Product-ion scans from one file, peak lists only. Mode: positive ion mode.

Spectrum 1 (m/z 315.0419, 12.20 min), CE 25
117.9702 (5) 130.0655 (16) 187.1123 (16) 204.0100 (7)
207.0092 (71) 225.0199 (5) 230.0254 (100) 232.0147 (15)
248.0358 (7) 250.0249 (7) 250.0394 (7) 268.0500 (30)
271.0518 (5)

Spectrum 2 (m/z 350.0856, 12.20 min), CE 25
107.0494 (4) 218.0429 (100) 246.0444 (4) 350.0855 (18)

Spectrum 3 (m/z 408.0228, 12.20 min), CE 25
130.0655 (19) 176.9698 (7) 206.0116 (100) 207.0093 (27)
215.9962 (15) 220.0266 (8) 232.9597 (10) 232.9986 (25)
234.0063 (27) 246.0062 (23) 250.0017 (10) 250.9701 (9)
251.0099 (20) 252.0167 (7) 274.0012 (17) 275.0095 (8)
292.0120 (43) 304.0118 (24) 318.0571 (13) 332.0078 (12)
348.0019 (7) 364.0635 (9)

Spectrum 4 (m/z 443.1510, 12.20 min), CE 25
59.0346 (1) 130.0652 (2) 143.0065 (1) 152.9702 (1)
199.0048 (1) 213.0873 (2) 225.0215 (2) 249.0781 (1)
266.0816 (2) 267.0862 (10) 267.1217 (8) 267.1573 (7)
267.9659 (2) 285.0640 (1) 285.1016 (5) 285.1367 (1)
312.1542 (1) 341.1274 (1) 385.1453 (4) 407.4139 (1)
428.0251 (1) 443.1510 (100)

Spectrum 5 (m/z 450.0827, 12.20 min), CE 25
107.0492 (9) 130.0652 (5) 187.0027 (7) 205.0138 (5)
214.9976 (8) 233.0084 (12) 250.0389 (12) 256.0281 (7)
268.0493 (4) 274.0391 (34) 275.0188 (5) 286.0384 (9)
290.0338 (6) 292.0497 (12) 293.0103 (8) 302.0339 (22)
330.0291 (100) 335.0197 (5) 343.9171 (5) 348.0414 (14)
372.0400 (6) 390.0506 (7)

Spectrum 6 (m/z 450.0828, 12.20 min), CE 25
178.2254 (13) 182.0965 (14) 183.0809 (49) 183.0998 (15)
184.0843 (47) 185.0871 (22) 187.0029 (32) 199.0757 (13)
205.0137 (19) 214.9980 (32) 233.0086 (73) 250.0392 (24)
260.0232 (14) 274.0383 (29) 274.1078 (12) 275.0192 (20)
286.0391 (14) 292.0479 (44) 293.0108 (24) 302.0340 (100)
330.0289 (77) 348.0400 (16)

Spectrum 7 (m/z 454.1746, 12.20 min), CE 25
183.1014 (9) 201.1122 (10) 215.0740 (12) 261.1156 (100)
278.1417 (37)

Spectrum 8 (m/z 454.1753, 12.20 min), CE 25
165.0908 (5) 183.1017 (10) 201.1124 (8) 215.0736 (10)
261.1157 (100) 278.1418 (38) 320.0885 (5) 454.1731 (5)

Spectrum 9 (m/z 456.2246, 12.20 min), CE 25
58.0655 (100) 178.2262 (12) 253.0401 (4) 275.0330 (21)
280.0125 (4) 280.1184 (11) 280.1547 (6) 280.1920 (6)
286.1401 (9) 295.0497 (5) 297.0647 (5) 298.0242 (5)
299.0803 (5) 411.0606 (4) 415.0915 (5) 456.2241 (45)

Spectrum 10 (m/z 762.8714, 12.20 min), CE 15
70.0654 (13) 178.2254 (12) 203.1029 (7) 254.1501 (10)
268.1302 (5) 300.1559 (100) 301.1592 (10) 357.1775 (5)
367.1988 (7) 424.2194 (60) 425.2227 (9) 470.2260 (11)
521.2717 (20) 567.2792 (16) 587.0958 (5) 691.3432 (4)
762.8706 (9)

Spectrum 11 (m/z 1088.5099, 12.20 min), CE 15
98.0645 (6) 151.9460 (5) 199.9859 (6) 231.8214 (5)
286.1393 (100) 311.3756 (6) 342.2246 (5) 457.0390 (6)
541.3697 (6) 645.6277 (7) 754.8626 (7) 815.8001 (6)
867.4984 (6) 880.9894 (6)

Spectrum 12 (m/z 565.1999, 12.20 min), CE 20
74.0052 (8) 86.0959 (68) 136.0752 (100) 137.0785 (5)
155.0808 (7) 183.0759 (7) 199.0707 (18) 227.0656 (13)
231.0608 (5) 251.1024 (9) 303.1444 (5) 320.1717 (9)
392.6682 (7) 443.1641 (13) 443.6671 (7) 445.0374 (25)
463.0480 (28) 477.6579 (8) 520.2017 (5) 534.2001 (23)
534.7010 (11) 556.1938 (13)

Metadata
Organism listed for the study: Homo sapiens
Data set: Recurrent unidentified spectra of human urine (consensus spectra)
